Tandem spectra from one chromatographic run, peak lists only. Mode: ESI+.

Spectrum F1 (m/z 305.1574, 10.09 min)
mzs = [305.1567, 212.2366, 168.0349, 190.0193, 151.0087, 104.0090, 125.0305, 245.0891, 170.0284, 91.0545, 213.2421, 303.1826, 261.1256]
intensities = [1.00, 0.18, 0.16, 0.14, 0.10, 0.09, 0.07, 0.06, 0.06, 0.05, 0.05, 0.05, 0.04]

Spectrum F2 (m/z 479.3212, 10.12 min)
mzs = [479.3246, 98.9832, 124.9425, 197.0644, 176.0653, 241.0963, 254.0459, 312.1311, 449.7754, 120.9726, 409.0102, 476.0977, 148.1207, 313.1930, 116.9960, 397.0226, 411.2401]
intensities = [1.00, 0.11, 0.09, 0.06, 0.05, 0.05, 0.04, 0.04, 0.04, 0.03, 0.03, 0.03, 0.03, 0.03, 0.03, 0.03, 0.03]

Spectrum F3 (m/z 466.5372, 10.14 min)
mzs = [466.5350, 242.2860, 226.9459, 190.0291, 459.7779, 396.9859, 227.2106, 233.0501, 464.4777, 151.0725, 212.0055, 400.9690, 405.2512, 464.3056, 87.9748, 162.9985, 85.0270, 135.1135]
intensities = [1.00, 0.12, 0.10, 0.08, 0.07, 0.06, 0.06, 0.06, 0.06, 0.06, 0.05, 0.05, 0.05, 0.05, 0.04, 0.04, 0.04, 0.04]

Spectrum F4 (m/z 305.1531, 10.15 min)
mzs = [305.1562, 212.2409, 303.1430, 91.0545, 160.1171, 198.0506, 190.0211, 191.0121, 264.0629, 91.0401, 155.9687, 170.0305, 168.0381, 151.0067, 214.2178, 212.0907, 213.2487]
intensities = [1.00, 0.17, 0.11, 0.06, 0.05, 0.05, 0.05, 0.05, 0.04, 0.04, 0.04, 0.04, 0.04, 0.03, 0.03, 0.03, 0.03]

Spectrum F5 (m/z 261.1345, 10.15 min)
mzs = [90.9762, 147.1069, 152.1186, 121.0891, 205.1239, 123.0557, 220.1707]
intensities = [1.00, 0.92, 0.92, 0.88, 0.85, 0.81, 0.81]

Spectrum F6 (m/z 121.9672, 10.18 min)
mzs = [121.9630, 122.0719, 122.0887, 121.0762]
intensities = [1.00, 0.62, 0.50, 0.40]

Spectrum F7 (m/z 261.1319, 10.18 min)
mzs = [261.1304, 234.1206, 90.9778, 203.1800, 131.0743, 176.1320]
intensities = [1.00, 0.10, 0.09, 0.08, 0.07, 0.05]

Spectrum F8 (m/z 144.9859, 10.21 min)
mzs = [121.9661, 131.9609]
intensities = [1.00, 0.14]

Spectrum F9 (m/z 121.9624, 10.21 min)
mzs = [121.9663, 105.0332]
intensities = [1.00, 0.11]

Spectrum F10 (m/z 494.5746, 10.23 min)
mzs = [158.9737, 226.9487, 276.8455, 216.0013, 267.1693, 452.9935, 171.0361, 291.2224, 492.4523, 305.1721, 354.2401, 326.8610, 288.1558, 491.3028, 162.9921, 238.2480]
intensities = [1.00, 0.86, 0.69, 0.67, 0.64, 0.64, 0.57, 0.55, 0.52, 0.50, 0.48, 0.45, 0.40, 0.40, 0.38, 0.38]

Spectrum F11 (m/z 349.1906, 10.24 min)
mzs = [334.0284, 267.2755, 347.1531, 336.1696, 347.2103, 283.0167]
intensities = [1.00, 0.95, 0.95, 0.51, 0.51, 0.43]

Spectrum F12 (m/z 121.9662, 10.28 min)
mzs = [121.9665, 96.0452, 93.0437]
intensities = [1.00, 0.17, 0.15]

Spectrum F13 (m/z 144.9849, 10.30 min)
mzs = [121.9662, 144.9821, 131.9613, 104.0465]
intensities = [1.00, 0.22, 0.17, 0.06]

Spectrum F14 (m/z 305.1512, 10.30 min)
mzs = [190.0254, 170.0311, 91.0567, 303.1488, 212.2347, 158.9629, 104.0098, 155.9642, 213.2389, 212.2115, 211.7506, 169.0202, 270.1502, 212.0429, 303.2081]
intensities = [1.00, 0.88, 0.81, 0.69, 0.57, 0.42, 0.39, 0.39, 0.39, 0.31, 0.30, 0.26, 0.26, 0.21, 0.21]

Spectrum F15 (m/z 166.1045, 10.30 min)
mzs = [124.0874, 125.0742, 148.0889, 123.0754, 83.0615, 85.0442, 140.0523, 164.0811, 95.0648, 84.0442]
intensities = [1.00, 0.16, 0.07, 0.06, 0.05, 0.05, 0.05, 0.05, 0.05, 0.04]

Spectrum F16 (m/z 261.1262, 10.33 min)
mzs = [261.1296, 148.0206, 158.9629, 90.9745, 165.0900]
intensities = [1.00, 0.08, 0.08, 0.06, 0.05]

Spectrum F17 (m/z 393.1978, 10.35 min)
mzs = [90.9776, 391.1967, 195.0205, 226.9578, 279.9876, 249.0712, 349.2979, 391.2348, 149.0248, 190.0239, 194.9751, 123.0414, 159.0294, 370.9672]
intensities = [1.00, 0.39, 0.32, 0.29, 0.29, 0.28, 0.24, 0.23, 0.22, 0.22, 0.21, 0.20, 0.20, 0.16]

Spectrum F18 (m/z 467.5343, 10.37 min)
mzs = [467.5403, 465.2354, 163.0021, 283.1835, 401.2185, 407.2578, 239.1597, 352.3637, 436.3459, 233.0198, 298.9760, 395.2677, 465.3143, 408.2817, 227.1921, 465.3728, 185.1193, 386.9849]
intensities = [1.00, 0.40, 0.33, 0.33, 0.25, 0.25, 0.23, 0.22, 0.21, 0.21, 0.21, 0.21, 0.21, 0.18, 0.17, 0.17, 0.16, 0.14]

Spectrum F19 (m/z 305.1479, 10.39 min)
mzs = [190.0185, 170.0313, 168.0376, 303.1422, 212.2379, 258.0181, 130.9850, 288.1852]
intensities = [1.00, 0.80, 0.73, 0.65, 0.62, 0.56, 0.35, 0.25]

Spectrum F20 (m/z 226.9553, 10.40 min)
mzs = [90.9770, 158.9646, 184.2079, 159.9660]
intensities = [1.00, 0.54, 0.07, 0.07]

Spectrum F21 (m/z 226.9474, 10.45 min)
mzs = [90.9774, 158.9637, 171.1600, 211.1302]
intensities = [1.00, 0.52, 0.06, 0.05]

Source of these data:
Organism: Homo sapiens
Acquired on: maXis
Study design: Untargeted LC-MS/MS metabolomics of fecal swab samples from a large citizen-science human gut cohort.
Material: feces
Extract: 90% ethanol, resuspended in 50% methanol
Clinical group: unhealthy (not otherwise specified)
Title: AmericanGut3K dataset
Tags: Fecal
Accession: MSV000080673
